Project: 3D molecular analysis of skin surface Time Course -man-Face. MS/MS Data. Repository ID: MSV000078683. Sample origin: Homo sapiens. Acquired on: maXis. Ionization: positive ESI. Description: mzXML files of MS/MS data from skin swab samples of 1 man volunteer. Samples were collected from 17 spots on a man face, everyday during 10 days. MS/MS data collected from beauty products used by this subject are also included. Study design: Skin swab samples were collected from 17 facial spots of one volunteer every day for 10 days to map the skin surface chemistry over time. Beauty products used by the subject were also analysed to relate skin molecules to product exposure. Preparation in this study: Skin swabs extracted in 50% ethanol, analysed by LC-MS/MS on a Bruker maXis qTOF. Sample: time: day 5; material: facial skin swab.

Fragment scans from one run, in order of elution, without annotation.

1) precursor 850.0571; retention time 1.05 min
554.0253;76 583.9557;67 595.0312;69 608.1135;70 646.9276;65 661.4200;80 690.1019;67 727.5349;72 807.9839;100 850.0516;69

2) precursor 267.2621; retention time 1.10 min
97.9874;36 135.0490;82 136.9220;72 178.1167;8 208.0108;69 211.2237;95 229.2259;85 232.9007;33 233.2289;100 265.1472;72

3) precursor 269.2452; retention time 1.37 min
120.0842;39 123.1151;36 225.2109;39 229.2281;100 229.9729;32 247.2482;42 251.2387;53 256.9524;32 267.1296;34 267.1719;27

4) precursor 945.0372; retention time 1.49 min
526.9597;77 532.8286;61 597.0048;73 608.7477;75 727.4554;100 817.8077;34 841.1022;66 849.8581;57 904.6144;68 910.6345;93

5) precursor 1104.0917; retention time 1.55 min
92.9646;44 183.1013;30 184.1083;38 187.0567;100 610.2704;45 800.8381;39 895.6865;37 944.0029;58 992.6790;26 1021.8865;29

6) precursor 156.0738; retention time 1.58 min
79.6984;81 94.5255;14 97.9933;100 98.6525;17 99.8123;14

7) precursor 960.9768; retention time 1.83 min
317.8288;64 452.1181;70 667.9888;79 688.8380;62 804.6957;66 843.6552;74 885.2343;72 934.9323;64 958.0403;62 960.9858;100

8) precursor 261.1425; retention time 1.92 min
101.0429;33 104.0581;31 132.1015;76 198.1144;72 204.9449;33 205.0931;38 220.0787;38 226.1107;33 259.1646;43 261.1447;100

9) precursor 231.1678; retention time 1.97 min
116.0691;100 118.0969;36 135.9341;32 183.1072;67 184.1138;44 187.1672;33 188.0641;48 229.1158;49 229.1535;70 231.1696;35

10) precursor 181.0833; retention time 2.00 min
97.9678;26 99.0443;16 117.0652;24 124.0532;29 141.9612;100 143.0417;10 144.1627;9 179.1036;23

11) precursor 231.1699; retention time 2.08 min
111.0798;37 116.0677;72 116.0828;42 168.1041;36 170.1152;38 187.1318;42 196.1295;37 227.0455;54 229.1589;100 231.1672;92

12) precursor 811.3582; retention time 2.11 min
110.0717;92 166.9165;95 167.0938;83 267.1587;78 270.1468;89 379.9037;81 424.9424;92 631.1551;73 807.9559;83 809.2916;100

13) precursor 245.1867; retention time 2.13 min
144.1054;51 165.0525;36 167.0864;31 187.1045;31 187.9167;39 199.0222;26 212.1331;47 232.0329;26 243.2368;43 245.1870;100

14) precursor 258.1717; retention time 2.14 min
94.8744;91 156.1348;84 172.9983;89 175.0278;50 193.1999;52 203.0746;89 215.1957;98 222.9288;100 228.0904;84 242.0835;73

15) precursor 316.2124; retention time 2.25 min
114.0975;29 155.0053;37 156.0428;28 157.1387;32 167.0324;36 188.0723;33 199.1851;52 216.1201;29 271.0703;34 316.2108;100

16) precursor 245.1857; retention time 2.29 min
123.1218;44 132.1015;39 151.0808;43 167.1045;35 168.1171;37 216.0178;36 227.1266;36 243.1232;36 243.2408;35 245.1877;100

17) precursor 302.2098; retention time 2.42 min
137.0585;50 149.1178;39 171.1135;100 204.9480;50 205.1019;49 223.0610;46 225.0527;38 257.0865;42 259.0634;38 268.0743;41

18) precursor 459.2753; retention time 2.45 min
229.0833;71 261.0296;75 287.7829;100 326.2359;70 332.1146;70 356.0902;70 399.1022;71 410.2605;88 442.2149;98 457.2325;93

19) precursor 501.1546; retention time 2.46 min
143.1083;16 178.1167;16 182.0642;16 301.1668;16 324.1613;18 451.7031;15 453.2907;15 477.2656;16 499.2712;19 501.1550;100

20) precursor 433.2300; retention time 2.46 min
138.0889;34 150.0402;33 168.1376;40 222.1389;37 231.1695;60 284.1281;100 360.9931;37 420.6577;48 421.7237;41 424.7537;37

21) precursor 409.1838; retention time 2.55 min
159.0932;49 180.9863;42 235.0714;46 251.9836;47 261.1712;42 262.0403;53 343.1624;52 377.1313;43 403.9439;45 409.1826;100

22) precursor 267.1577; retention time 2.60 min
124.9926;77 137.0943;89 161.1533;100 165.1214;64 189.0889;79 207.0961;71 209.1116;82 229.0260;74 233.1255;65 251.1313;71

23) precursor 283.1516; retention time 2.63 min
113.9615;35 141.0918;40 167.1456;32 171.9893;34 194.0723;35 218.8556;34 249.0603;39 276.1467;33 281.1350;57 283.1550;100

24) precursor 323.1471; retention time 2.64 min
99.0404;100 129.1046;93 176.8864;98 206.1121;89 225.1124;95 234.0838;82 265.2624;84 277.1365;80 303.1702;82 317.1513;91

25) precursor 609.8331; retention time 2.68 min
130.0880;51 189.1218;49 206.8500;52 349.1602;68 369.1884;57 548.3066;58 590.6703;50 601.9017;61 606.2165;50 609.8406;100

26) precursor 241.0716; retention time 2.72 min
109.0980;28 124.0710;25 127.0781;28 133.8582;25 162.0516;35 181.0455;100 207.1375;26 223.1250;33 225.1423;27 241.0687;70

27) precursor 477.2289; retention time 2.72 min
249.1201;39 277.0305;37 290.1785;40 360.2602;44 365.2031;43 381.8267;40 409.2254;38 439.9998;50 475.2941;43 477.2268;100

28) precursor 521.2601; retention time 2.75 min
283.1570;19 313.1060;18 342.1273;18 455.2212;16 460.0323;20 484.4672;23 512.2966;19 518.2753;29 518.3100;18 521.2567;100

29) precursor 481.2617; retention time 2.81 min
129.0685;10 310.1090;11 414.7556;10 441.4996;14 460.9846;10 478.9544;11 479.0328;13 479.2703;13 479.7039;11 481.2624;100

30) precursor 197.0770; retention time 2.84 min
125.0261;53 163.1404;55 176.0231;84 181.1257;100 195.1123;55

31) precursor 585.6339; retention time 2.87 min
249.0571;53 334.1670;64 344.1216;70 459.7246;67 499.2445;53 576.2621;70 578.8259;62 579.9804;78 582.5620;53 585.6295;100

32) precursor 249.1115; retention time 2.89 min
107.0084;34 133.0672;38 157.0688;40 161.0523;31 183.1373;46 199.0732;34 207.0560;34 211.0499;40 247.1260;33 249.1149;100

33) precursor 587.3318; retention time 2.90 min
181.0613;58 220.0733;60 253.0740;59 389.1426;61 417.2358;77 452.5073;67 504.8949;59 525.5211;60 584.6488;66 585.6376;100

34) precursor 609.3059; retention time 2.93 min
179.8128;15 180.9943;15 367.1758;16 512.9498;16 536.6896;17 599.3165;15 600.3450;17 605.6428;15 606.1229;20 609.3077;100

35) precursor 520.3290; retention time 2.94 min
133.0925;72 177.1141;66 200.1327;52 211.0416;55 307.1614;59 458.2580;55 503.2934;100 504.3094;75 515.4772;66 518.2781;61

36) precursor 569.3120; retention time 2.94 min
181.0489;25 218.8968;23 378.1834;22 455.4121;27 464.0192;26 511.7289;26 557.9301;26 566.2930;60 567.4763;25 569.3113;100

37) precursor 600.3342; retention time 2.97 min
144.0863;73 208.1086;77 362.1592;85 459.8020;77 532.8103;100 560.9435;79 575.9523;78 593.3293;82 594.5565;75 597.6567;70

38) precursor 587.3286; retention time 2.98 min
167.0635;84 169.0476;81 171.1163;84 306.1756;94 505.9115;90 532.3055;82 545.6542;84 580.9646;100 583.3416;82 585.0686;100

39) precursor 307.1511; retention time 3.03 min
135.0769;69 139.1106;82 187.0992;63 216.1202;90 238.0777;63 249.1062;82 256.1651;68 266.0670;100 292.1348;66 294.3365;87

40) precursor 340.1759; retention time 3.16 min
130.9975;15 222.1181;13 257.7887;15 261.1871;12 276.1961;13 289.1417;14 293.0945;12 337.6505;15 338.3494;13 340.1761;100

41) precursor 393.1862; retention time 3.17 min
153.0908;41 165.0268;38 167.0580;29 177.0557;37 230.1267;36 239.2335;37 279.1682;29 377.2703;29 383.7227;31 393.1902;100

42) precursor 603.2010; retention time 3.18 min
188.0666;23 201.0967;17 225.0882;16 258.1690;24 307.0531;16 340.0611;19 384.2373;17 473.9883;18 527.2101;16 603.2033;100

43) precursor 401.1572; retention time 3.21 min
207.9994;54 213.0471;67 217.0861;73 237.1020;65 251.0146;55 272.1412;100 288.1984;55 294.2406;56 309.1284;60 383.1375;63

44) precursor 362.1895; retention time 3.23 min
111.0085;24 135.0745;21 160.1343;19 161.1383;19 217.1073;20 305.1835;22 318.1269;20 329.2086;21 359.6786;19 362.1910;100

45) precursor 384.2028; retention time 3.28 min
166.0948;7 184.0517;7 189.1082;7 198.1107;7 229.1256;10 244.9845;8 310.1197;8 359.1353;8 382.6888;15 384.2048;100

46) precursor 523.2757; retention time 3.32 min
207.0962;20 269.1077;21 285.1555;20 491.2942;20 496.3672;20 500.4995;23 512.7800;26 513.2771;21 520.7651;34 523.2734;100

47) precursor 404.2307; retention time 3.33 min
133.0902;98 159.0957;97 209.0772;81 223.0922;83 239.1259;88 240.1025;90 258.9597;83 325.1764;93 385.9053;81 396.1536;100

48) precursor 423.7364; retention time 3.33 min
124.0532;61 167.0735;82 183.0674;66 185.0709;76 219.0558;81 227.0815;76 243.1250;77 249.0854;71 249.1074;63 415.2300;100

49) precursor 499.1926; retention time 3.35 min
136.0710;16 151.0391;16 213.0239;16 302.0968;17 316.1703;16 421.1316;16 456.2621;16 468.9240;18 478.0620;21 499.1914;100

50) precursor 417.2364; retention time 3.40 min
123.0445;36 135.0815;32 259.1169;31 284.1953;33 285.1893;47 310.0812;31 318.1802;36 369.1160;35 415.2116;100 415.2708;38

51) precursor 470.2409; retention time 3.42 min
197.1175;40 217.0428;34 243.0815;39 252.1197;48 325.1264;42 331.2051;37 459.2452;34 460.2715;42 468.2646;46 470.2426;100

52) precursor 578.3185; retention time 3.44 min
85.9612;58 251.0811;56 283.1394;56 283.1897;59 467.0988;54 523.2565;60 536.7041;58 567.3323;57 572.7376;55 576.5237;100

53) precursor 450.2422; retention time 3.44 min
124.0090;22 153.1009;20 233.0954;21 398.2245;21 429.8847;23 435.8763;22 439.2614;22 444.1596;23 448.2137;65 450.2407;100

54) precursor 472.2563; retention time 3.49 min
208.1487;62 231.0638;51 265.1451;55 345.0677;73 412.2263;51 418.2123;51 435.8888;56 470.2419;62 470.6540;64 472.2587;100

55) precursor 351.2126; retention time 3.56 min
118.0817;21 121.0939;20 199.0698;18 272.1592;23 303.0973;25 316.0817;17 331.2075;19 333.2064;25 349.1251;18 351.2140;100

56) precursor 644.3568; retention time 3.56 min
133.0879;100 167.0632;78 261.1294;75 281.0832;94 304.1655;75 572.3226;77 612.3914;80 633.8933;80 635.3273;83 642.3474;82

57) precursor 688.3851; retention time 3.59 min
116.0726;33 155.0822;34 349.1912;54 351.2024;66 656.3835;31 665.8610;34 670.3779;35 685.3011;42 685.7180;34 688.3885;100

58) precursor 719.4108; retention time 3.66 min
181.0511;73 349.1908;62 353.2003;82 427.2142;64 553.7256;76 667.9573;63 707.9136;64 716.7101;62 717.3976;100 717.8802;74

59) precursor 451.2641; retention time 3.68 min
123.0907;24 178.0848;29 247.1322;24 264.0674;29 323.1874;26 330.1768;30 433.8506;28 435.2778;41 449.2381;26 451.2667;100

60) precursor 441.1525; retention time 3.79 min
198.0882;18 211.0849;16 235.7921;15 256.1043;15 265.1877;17 396.2050;21 427.7209;17 438.4854;18 439.2385;41 441.1545;100
